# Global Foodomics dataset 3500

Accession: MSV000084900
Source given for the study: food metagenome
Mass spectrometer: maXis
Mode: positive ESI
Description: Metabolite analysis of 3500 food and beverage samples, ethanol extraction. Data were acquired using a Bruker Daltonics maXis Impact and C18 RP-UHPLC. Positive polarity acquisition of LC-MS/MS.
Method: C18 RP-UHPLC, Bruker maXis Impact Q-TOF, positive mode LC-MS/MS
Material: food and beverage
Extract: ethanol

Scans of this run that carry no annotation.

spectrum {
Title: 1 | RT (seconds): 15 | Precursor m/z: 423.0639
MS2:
[366.1082, 117]
[365.1053, 999]
[203.0523, 477]
[185.0418, 201]
}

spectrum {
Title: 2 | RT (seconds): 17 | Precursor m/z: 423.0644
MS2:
[366.1095, 133]
[365.1060, 999]
[203.0528, 485]
[185.0418, 175]
}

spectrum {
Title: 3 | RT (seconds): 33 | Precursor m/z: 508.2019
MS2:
[167.0895, 126]
[166.0862, 999]
[149.0568, 61]
[131.0484, 42]
[121.0840, 97]
[120.0807, 896]
}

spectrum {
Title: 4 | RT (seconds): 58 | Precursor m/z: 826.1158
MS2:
[623.0312, 132]
[622.0281, 999]
[205.0961, 148]
[188.0707, 261]
}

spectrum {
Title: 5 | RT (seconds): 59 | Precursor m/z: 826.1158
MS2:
[623.0324, 140]
[622.0284, 999]
[205.0974, 141]
[188.0709, 271]
}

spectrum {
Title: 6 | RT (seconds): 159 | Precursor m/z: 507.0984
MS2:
[407.2322, 133]
[345.0479, 78]
[310.1759, 182]
[286.0287, 64]
[285.0235, 245]
[275.0413, 50]
[268.0174, 128]
[267.0142, 999]
[257.0307, 159]
[239.0197, 108]
[231.0481, 54]
[213.1204, 132]
[213.0401, 242]
[203.0545, 133]
[199.0255, 69]
[197.1309, 87]
[171.0291, 271]
[161.0394, 49]
[159.0644, 75]
[117.0534, 46]
}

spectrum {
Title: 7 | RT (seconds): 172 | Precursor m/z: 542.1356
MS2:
[505.0798, 127]
[459.0760, 346]
[445.0577, 64]
[443.0844, 69]
[417.0682, 168]
[387.0588, 70]
[355.0628, 59]
[345.0461, 116]
[331.0647, 260]
[327.0302, 78]
[303.0385, 68]
[299.0414, 80]
[292.0767, 79]
[291.0712, 174]
[289.0521, 91]
[285.0208, 189]
[277.0225, 56]
[273.0609, 81]
[268.0164, 69]
[267.0150, 396]
[257.0282, 213]
[249.0586, 134]
[246.0725, 64]
[245.0645, 309]
[231.0497, 311]
[214.0428, 115]
[213.0403, 999]
[203.0564, 777]
[189.0385, 236]
[185.0417, 109]
[172.0319, 66]
[171.0289, 768]
[161.0448, 141]
[159.0639, 325]
[129.0197, 112]
[117.0532, 445]
}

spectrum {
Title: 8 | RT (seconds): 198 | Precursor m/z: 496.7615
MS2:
[481.2203, 105]
[480.2196, 97]
[464.2559, 46]
[452.2260, 83]
[439.1810, 44]
[438.1699, 80]
[436.2684, 108]
[381.1491, 131]
[374.1961, 108]
[353.1557, 82]
[351.1786, 166]
[324.1294, 115]
[323.1839, 317]
[281.1588, 46]
[267.1658, 69]
[267.1070, 123]
[252.1094, 350]
[239.1144, 48]
[234.0981, 94]
[226.1564, 57]
[224.1167, 173]
[212.1504, 45]
[211.1446, 353]
[195.0867, 130]
[187.0733, 68]
[185.1630, 58]
[184.1519, 107]
[183.1495, 999]
[178.1344, 82]
[175.1097, 54]
[167.0925, 126]
[129.1039, 104]
[129.0655, 49]
[110.0711, 493]
[72.0799, 41]
[70.0662, 220]
}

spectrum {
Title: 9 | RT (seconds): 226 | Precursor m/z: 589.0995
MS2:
[589.0995, 332]
[558.0110, 66]
[547.0928, 49]
[501.0840, 48]
[373.0800, 51]
[357.0690, 43]
[356.0674, 89]
[355.0632, 419]
[296.0478, 50]
[295.0402, 349]
[273.0537, 46]
[267.0452, 69]
[257.0252, 611]
[253.0317, 618]
[252.9846, 54]
[245.0703, 71]
[235.0218, 374]
[231.0488, 98]
[215.0199, 43]
[214.0420, 117]
[213.0397, 512]
[203.0580, 85]
[201.1252, 60]
[187.0560, 61]
[185.0489, 68]
[171.0303, 73]
[159.0635, 132]
[150.9999, 999]
[136.0741, 103]
[129.1013, 67]
[117.0552, 168]
[86.0942, 44]
}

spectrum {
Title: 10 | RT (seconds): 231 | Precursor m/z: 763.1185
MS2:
[763.1168, 999]
[722.1114, 31]
[721.1052, 121]
[703.0933, 78]
[675.1067, 226]
[615.0824, 43]
[547.0855, 118]
[529.0789, 151]
[487.0686, 35]
[470.0604, 36]
[469.0583, 176]
[459.0789, 32]
[441.0655, 78]
[428.0504, 97]
[427.0481, 392]
[410.0389, 31]
[409.0391, 294]
[399.0596, 68]
[383.0587, 89]
[381.0415, 93]
[349.0154, 43]
[341.0502, 83]
[339.0329, 35]
[323.0378, 43]
[321.0225, 42]
[307.0064, 56]
[298.0645, 39]
[297.0576, 308]
[285.0221, 63]
[279.0142, 53]
[267.0121, 80]
[263.0178, 37]
[257.0284, 116]
[213.0380, 55]
[203.0538, 32]
[150.9989, 116]
}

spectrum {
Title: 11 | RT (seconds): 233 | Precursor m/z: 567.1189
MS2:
[333.0829, 52]
[331.0684, 46]
[299.0379, 63]
[291.0707, 173]
[289.0566, 67]
[285.0235, 75]
[273.0614, 113]
[267.0132, 143]
[257.0287, 48]
[245.0656, 359]
[231.0510, 217]
[214.0424, 92]
[213.0397, 999]
[204.0582, 77]
[203.0552, 686]
[189.0421, 42]
[185.0448, 120]
[171.0285, 238]
[161.0452, 43]
[159.0656, 325]
[129.0180, 72]
[117.0549, 369]
}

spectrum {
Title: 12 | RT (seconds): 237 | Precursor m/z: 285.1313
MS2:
[285.1311, 999]
[201.0552, 325]
[171.0437, 98]
[151.1010, 51]
[143.0524, 99]
[135.0427, 128]
[120.0799, 50]
[115.0528, 51]
}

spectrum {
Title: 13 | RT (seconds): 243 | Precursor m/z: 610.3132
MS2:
[304.0897, 143]
[303.0861, 999]
[301.0702, 80]
[263.0540, 48]
[229.1548, 54]
[195.0308, 41]
[177.0547, 56]
[153.0189, 101]
[129.0543, 59]
[85.0283, 44]
}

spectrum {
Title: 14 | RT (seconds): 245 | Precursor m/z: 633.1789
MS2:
[633.1802, 999]
[631.1619, 136]
[487.1245, 18]
[483.1117, 51]
[331.0984, 132]
[325.0709, 22]
[303.0836, 22]
[129.1012, 22]
}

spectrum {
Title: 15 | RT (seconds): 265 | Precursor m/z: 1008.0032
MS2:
[1008.0032, 999]
[999.4991, 25]
[998.4987, 22]
[951.9580, 29]
[951.4650, 43]
[950.9534, 41]
[906.4528, 28]
[905.9597, 50]
[905.4541, 44]
[902.4338, 21]
[849.4127, 23]
[848.9146, 16]
[846.4136, 17]
[845.9141, 29]
[845.4122, 37]
[801.3871, 16]
[800.3803, 21]
[547.2787, 16]
[546.2704, 36]
[535.3232, 50]
[507.3290, 26]
[422.2387, 46]
[417.2384, 23]
[416.2380, 92]
[415.2342, 384]
[405.2159, 18]
[394.2429, 17]
[326.1935, 24]
[325.1868, 104]
[318.1828, 46]
[212.1472, 22]
[212.1043, 86]
[211.1446, 201]
[205.0945, 26]
[183.1484, 126]
[129.1024, 20]
}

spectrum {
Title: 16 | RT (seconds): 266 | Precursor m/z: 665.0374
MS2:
[665.0291, 120]
[623.0331, 92]
[622.0292, 999]
}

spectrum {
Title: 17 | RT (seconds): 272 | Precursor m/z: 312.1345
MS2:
[312.1343, 178]
[296.1074, 168]
[295.1098, 999]
[266.1232, 62]
[249.0986, 68]
[223.0733, 55]
[222.0946, 61]
[195.0951, 59]
[194.0939, 110]
[188.0675, 82]
[180.0850, 62]
[157.0815, 82]
[156.0796, 494]
[149.0608, 121]
[149.0133, 57]
[146.0602, 75]
[144.0798, 92]
[129.0704, 71]
}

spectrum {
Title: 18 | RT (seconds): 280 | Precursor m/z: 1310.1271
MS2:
[1310.1290, 999]
[1301.6213, 40]
[1301.1409, 36]
[1208.0848, 36]
[1139.5870, 33]
[1103.5188, 29]
[1103.0175, 62]
[1102.5148, 35]
[1093.5197, 34]
[950.9611, 34]
[930.4424, 34]
[929.4372, 112]
[720.3472, 32]
[719.3411, 85]
[718.3380, 327]
[700.3349, 40]
[691.3405, 30]
[690.3456, 104]
[647.3058, 63]
[607.2571, 31]
[606.2580, 52]
[605.2547, 160]
[587.2498, 52]
[546.2700, 57]
[534.2254, 67]
[516.2167, 29]
[498.1960, 32]
[462.2316, 31]
[422.2441, 36]
[416.2403, 168]
[415.2343, 492]
[375.2028, 39]
[318.1832, 47]
[212.1013, 33]
[211.1439, 134]
[183.1481, 30]
}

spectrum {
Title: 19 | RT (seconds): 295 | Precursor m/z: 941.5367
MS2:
[941.5419, 763]
[883.5020, 79]
[883.0052, 137]
[882.4958, 181]
[826.9615, 76]
[826.4545, 117]
[825.9484, 148]
[812.9544, 71]
[731.9648, 120]
[731.4548, 187]
[730.9515, 286]
[730.3712, 197]
[672.4186, 88]
[617.2928, 139]
[615.8756, 71]
[559.8323, 88]
[559.3264, 116]
[518.2176, 79]
[442.3125, 120]
[441.3087, 315]
[422.1730, 171]
[421.1710, 611]
[404.1479, 123]
[324.2304, 106]
[310.2178, 148]
[293.1334, 142]
[292.1292, 999]
[275.1027, 127]
[258.1118, 71]
[231.1685, 104]
[211.1425, 134]
[197.1276, 103]
[183.1473, 92]
[181.0978, 293]
[169.1349, 215]
[136.0761, 463]
}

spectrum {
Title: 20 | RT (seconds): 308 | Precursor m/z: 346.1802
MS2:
[346.1813, 568]
[233.1922, 73]
[233.1146, 127]
[232.1127, 999]
[216.1333, 46]
}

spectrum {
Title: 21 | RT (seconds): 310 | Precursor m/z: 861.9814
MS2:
[861.9838, 999]
[812.9523, 78]
[812.4496, 51]
[742.4418, 81]
[441.3079, 88]
[438.2066, 54]
[437.2032, 125]
[409.2072, 58]
[338.1398, 128]
[231.1739, 79]
[169.1327, 50]
}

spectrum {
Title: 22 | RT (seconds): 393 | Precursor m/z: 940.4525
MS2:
[940.4482, 151]
[922.4415, 51]
[778.3983, 44]
[760.3878, 49]
[742.3793, 57]
[616.3464, 46]
[598.3349, 51]
[581.3254, 49]
[580.3273, 191]
[563.3172, 61]
[562.3144, 198]
[534.3053, 52]
[533.3091, 297]
[532.3044, 999]
[514.2950, 145]
[454.2920, 78]
[314.2765, 89]
[313.2746, 519]
[220.0374, 53]
[152.0702, 116]
[140.0711, 47]
}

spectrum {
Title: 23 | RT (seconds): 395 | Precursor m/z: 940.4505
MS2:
[940.4450, 49]
[616.3438, 51]
[598.3448, 52]
[581.3314, 51]
[580.3235, 72]
[562.3058, 62]
[533.3091, 125]
[532.3035, 413]
[517.3032, 69]
[516.3127, 250]
[514.3004, 101]
[495.3271, 168]
[494.3239, 999]
[476.3161, 74]
[457.2371, 141]
[313.2739, 232]
[184.0729, 223]
[152.0694, 54]
[104.1055, 133]
}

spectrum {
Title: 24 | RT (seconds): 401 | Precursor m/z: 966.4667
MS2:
[966.4643, 161]
[804.4118, 61]
[786.4035, 43]
[642.3642, 68]
[624.3474, 56]
[607.3423, 56]
[606.3389, 164]
[589.3339, 60]
[588.3316, 208]
[560.3223, 58]
[559.3243, 287]
[558.3204, 999]
[540.3087, 123]
[516.3080, 68]
[494.3240, 110]
[480.3087, 74]
[340.2926, 102]
[339.2903, 445]
[220.0344, 58]
[152.0708, 141]
}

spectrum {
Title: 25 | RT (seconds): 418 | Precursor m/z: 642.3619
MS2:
[606.3408, 85]
[588.3317, 74]
[559.3203, 148]
[558.3191, 413]
[541.3120, 41]
[540.3062, 123]
[340.2932, 211]
[339.2898, 999]
[294.0742, 69]
[220.0359, 55]
[206.1027, 112]
[188.0921, 362]
[170.0820, 53]
[152.0703, 164]
[140.0698, 58]
[122.0593, 60]
}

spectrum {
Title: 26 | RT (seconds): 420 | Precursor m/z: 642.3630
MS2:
[606.3398, 69]
[588.3320, 76]
[559.3256, 121]
[558.3193, 380]
[540.3099, 94]
[340.2936, 217]
[339.2900, 999]
[294.0747, 82]
[220.0372, 79]
[206.1030, 64]
[188.0921, 336]
[170.0811, 56]
[152.0704, 90]
[140.0688, 90]
[122.0606, 103]
}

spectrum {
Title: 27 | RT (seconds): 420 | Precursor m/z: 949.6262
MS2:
[498.3465, 52]
[497.3448, 262]
[496.3407, 999]
[184.0734, 121]
[104.1070, 54]
}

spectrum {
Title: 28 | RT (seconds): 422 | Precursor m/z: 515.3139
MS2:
[478.3312, 51]
[460.2528, 158]
[459.2490, 999]
[313.2743, 212]
[146.9817, 167]
[104.1070, 291]
}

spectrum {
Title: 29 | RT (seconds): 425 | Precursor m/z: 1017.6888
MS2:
[1017.6898, 340]
[523.3599, 209]
[522.3561, 712]
[518.3243, 63]
[498.3474, 54]
[497.3439, 276]
[496.3408, 999]
[185.0771, 57]
[184.0734, 949]
[104.1069, 99]
}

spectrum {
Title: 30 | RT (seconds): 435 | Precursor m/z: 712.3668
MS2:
[712.3660, 448]
[185.0791, 65]
[184.0737, 999]
}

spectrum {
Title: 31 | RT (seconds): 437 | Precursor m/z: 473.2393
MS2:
[471.2001, 999]
[471.1245, 46]
[354.1950, 62]
[353.1965, 162]
[325.2013, 54]
[299.2191, 43]
[258.2153, 52]
[257.2119, 178]
[183.1733, 128]
[171.0301, 93]
}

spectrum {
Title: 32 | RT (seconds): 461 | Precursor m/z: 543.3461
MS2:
[488.2830, 178]
[487.2806, 999]
[341.3044, 186]
[146.9820, 144]
[104.1070, 277]
}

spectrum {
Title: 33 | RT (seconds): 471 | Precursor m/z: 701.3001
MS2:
[701.3007, 999]
[698.3936, 112]
[551.2801, 186]
[511.2817, 70]
[510.2751, 115]
[509.2724, 532]
[492.2593, 75]
[491.2636, 245]
[487.3029, 172]
[467.2601, 87]
[450.2522, 135]
[449.2512, 560]
[445.2846, 76]
[437.2773, 77]
[436.2792, 189]
[435.2743, 646]
[432.2459, 117]
[431.2405, 325]
[421.2617, 57]
[410.2654, 121]
[409.2575, 283]
[394.2611, 93]
[393.2621, 455]
[381.2706, 64]
[355.2867, 128]
[320.2666, 103]
[319.2614, 209]
[314.2688, 65]
[313.2715, 155]
[257.0261, 122]
[240.2384, 65]
[239.2377, 151]
[215.0168, 88]
[184.0735, 350]
[169.0117, 84]
[150.9996, 300]
}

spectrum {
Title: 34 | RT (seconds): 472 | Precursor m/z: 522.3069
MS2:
[342.3091, 168]
[341.3072, 943]
[285.2789, 75]
[258.1083, 58]
[185.0788, 74]
[184.0732, 999]
[124.9987, 45]
[104.1068, 184]
[86.0613, 225]
}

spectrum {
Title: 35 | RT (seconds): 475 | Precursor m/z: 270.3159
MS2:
[270.3151, 999]
[85.1008, 107]
}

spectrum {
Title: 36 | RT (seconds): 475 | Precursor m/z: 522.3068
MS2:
[384.3268, 67]
[383.3125, 136]
[342.3109, 74]
[341.3061, 369]
[285.2435, 172]
[184.0728, 999]
[123.1199, 60]
[104.1080, 155]
[86.0971, 54]
}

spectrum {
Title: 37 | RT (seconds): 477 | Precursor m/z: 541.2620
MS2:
[541.2606, 999]
[538.3898, 60]
[499.2532, 152]
[461.2676, 227]
[453.2462, 230]
[341.3040, 117]
[340.3222, 227]
[325.2393, 61]
[286.2428, 96]
[285.2436, 381]
[257.0296, 88]
[184.0729, 225]
}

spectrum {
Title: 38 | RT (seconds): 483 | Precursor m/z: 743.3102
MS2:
[743.3100, 999]
[655.2962, 56]
[553.2932, 43]
[552.2818, 132]
[551.2852, 523]
[529.3006, 57]
[510.2779, 119]
[509.2724, 496]
[505.0822, 37]
[492.2656, 69]
[491.2632, 257]
[489.2941, 37]
[488.2984, 41]
[487.2926, 67]
[450.2543, 164]
[449.2519, 591]
[435.2731, 135]
[432.2454, 116]
[431.2416, 412]
[427.2686, 33]
[421.2578, 42]
[410.2648, 118]
[409.2599, 292]
[381.2633, 61]
[356.2834, 56]
[355.2827, 141]
[320.2628, 49]
[319.2624, 322]
[314.2780, 52]
[313.2738, 260]
[257.0271, 249]
[239.2373, 106]
[215.0160, 102]
[171.0281, 48]
[169.0108, 103]
[151.0004, 444]
}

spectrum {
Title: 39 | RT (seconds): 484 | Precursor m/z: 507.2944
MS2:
[507.2938, 999]
[487.3047, 10]
[355.2844, 12]
[314.2794, 35]
[313.2740, 189]
[249.0581, 15]
[245.1637, 13]
[239.2381, 23]
[171.0287, 30]
[123.1139, 10]
[117.0530, 10]
[86.0603, 12]
}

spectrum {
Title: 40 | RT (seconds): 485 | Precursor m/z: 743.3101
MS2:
[743.3091, 999]
[655.2963, 41]
[552.2825, 134]
[551.2838, 436]
[529.2978, 53]
[510.2737, 122]
[509.2731, 424]
[505.0876, 43]
[492.2645, 109]
[491.2610, 240]
[489.2910, 35]
[487.2928, 111]
[450.2571, 177]
[449.2532, 599]
[436.2806, 43]
[435.2720, 233]
[432.2460, 158]
[431.2412, 522]
[410.2600, 110]
[409.2595, 350]
[405.2600, 48]
[383.2778, 35]
[381.2644, 79]
[355.2801, 106]
[341.2681, 33]
[320.2652, 47]
[319.2602, 326]
[314.2722, 38]
[313.2758, 250]
[257.0268, 271]
[239.2363, 136]
[215.0169, 56]
[184.0754, 35]
[171.0291, 43]
[169.0110, 89]
[150.9994, 522]
}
